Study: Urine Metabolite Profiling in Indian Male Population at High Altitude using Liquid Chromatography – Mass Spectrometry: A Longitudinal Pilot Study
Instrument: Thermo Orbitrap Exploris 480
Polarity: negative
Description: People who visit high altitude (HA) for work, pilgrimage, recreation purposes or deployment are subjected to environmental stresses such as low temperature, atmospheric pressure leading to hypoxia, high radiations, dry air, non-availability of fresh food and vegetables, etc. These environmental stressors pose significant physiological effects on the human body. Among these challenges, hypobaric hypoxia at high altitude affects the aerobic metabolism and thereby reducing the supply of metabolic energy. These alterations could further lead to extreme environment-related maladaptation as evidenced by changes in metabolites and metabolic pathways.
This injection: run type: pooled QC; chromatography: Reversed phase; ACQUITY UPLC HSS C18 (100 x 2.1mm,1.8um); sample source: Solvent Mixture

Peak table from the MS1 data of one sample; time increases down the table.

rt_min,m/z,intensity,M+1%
3.59,229.9761,2.0e6,-
3.59,181.0500,1.6e6,-
3.61,259.1288,1.7e6,-
3.62,153.0188,1.4e7,-
3.62,178.0503,8.5e6,-
3.62,126.0306,5.4e6,-
3.62,873.1462,3.1e6,46
3.64,642.1271,9.1e6,24
3.64,143.0346,4.8e6,-
3.64,631.1110,2.3e6,-
3.64,420.0049,1.7e6,19
3.66,112.9853,4.0e6,-
3.66,230.0061,2.1e6,-
3.66,354.0817,2.0e6,-
3.66,248.0589,1.7e6,-
3.66,664.1530,1.7e6,45
3.67,109.0293,1.3e7,6
3.67,417.1386,3.9e6,20
3.67,338.0870,2.8e6,12
3.67,181.0976,2.7e6,-
3.67,188.9799,2.1e6,-
3.69,433.1335,7.1e6,22
3.69,341.0865,5.0e6,20
3.71,232.0817,1.4e7,11
3.71,119.0347,5.6e6,5
3.71,321.0816,4.4e6,11
3.71,116.0714,2.9e6,-
3.71,189.9851,2.4e6,-
3.71,268.9421,1.7e6,-
3.72,303.0710,5.1e6,15
3.72,142.0506,2.1e6,-
3.74,437.2124,2.2e6,-
3.76,498.2075,5.6e6,26
3.76,510.1168,5.0e6,21
3.76,116.0715,4.4e6,-
3.76,499.1010,2.8e6,21
3.76,512.1866,2.5e6,-
3.76,273.0970,2.5e6,-
3.77,117.0555,5.8e6,6
3.77,595.1759,4.9e6,32
3.77,145.0614,3.4e6,-
3.77,809.2706,3.4e6,29
3.77,469.0905,2.0e6,19
3.77,263.0585,2.0e6,-
3.77,581.1842,1.9e6,-
3.77,760.1853,1.8e6,28
3.77,159.0769,1.7e6,-
3.77,188.9812,1.7e6,-
3.77,377.0646,1.6e6,-
3.79,623.1708,7.3e6,28
3.79,529.1656,7.2e6,23
3.79,475.1565,5.1e6,-
3.79,125.0241,2.8e6,-
3.79,196.0549,2.4e6,-
3.79,370.1354,2.2e6,-
3.81,365.0169,1.5e7,12
3.81,230.9960,4.1e6,9
3.81,275.1126,3.0e6,12
3.81,539.1245,2.5e6,22
3.81,187.0606,2.5e6,-
3.81,687.1392,1.9e6,28
3.81,176.9856,1.6e6,-
3.82,100.0038,7.9e6,-
3.82,245.1133,3.5e6,-
3.82,227.1029,3.0e6,12
3.82,329.0802,2.8e6,-
3.84,125.0241,4.2e6,-
3.84,249.0065,3.8e6,-
3.84,288.1442,3.6e6,-
3.84,145.0502,2.5e6,-
3.84,458.0809,2.4e6,-
3.84,632.2175,1.8e6,-
3.86,477.1232,9.2e6,19
3.86,483.1966,9.1e6,24
3.86,231.0865,4.4e6,-
3.86,128.0350,3.4e6,-
3.86,355.0882,3.2e6,-
3.86,377.1075,3.0e6,13
3.86,538.1183,2.3e6,-
3.87,150.0556,6.5e6,10
3.87,411.0794,6.3e6,16
3.87,293.0326,3.4e6,-
3.87,308.0765,3.3e6,14
3.87,278.0693,2.7e6,-
3.87,176.9857,2.6e6,-
3.87,164.0347,2.2e6,-
3.87,273.1083,2.1e6,-
3.87,266.0694,1.9e6,-
3.87,445.0973,1.8e6,-
3.87,252.0035,1.6e6,-
3.89,389.0976,1.4e7,24
3.89,425.1914,7.0e6,29
3.89,189.0762,5.1e6,-
3.89,461.1678,4.9e6,22
3.89,815.2965,3.8e6,48
3.89,252.0980,3.2e6,-
3.89,372.0922,3.1e6,-
3.89,293.1497,2.9e6,-
3.89,101.0072,2.0e6,-
3.89,182.0453,1.8e6,-
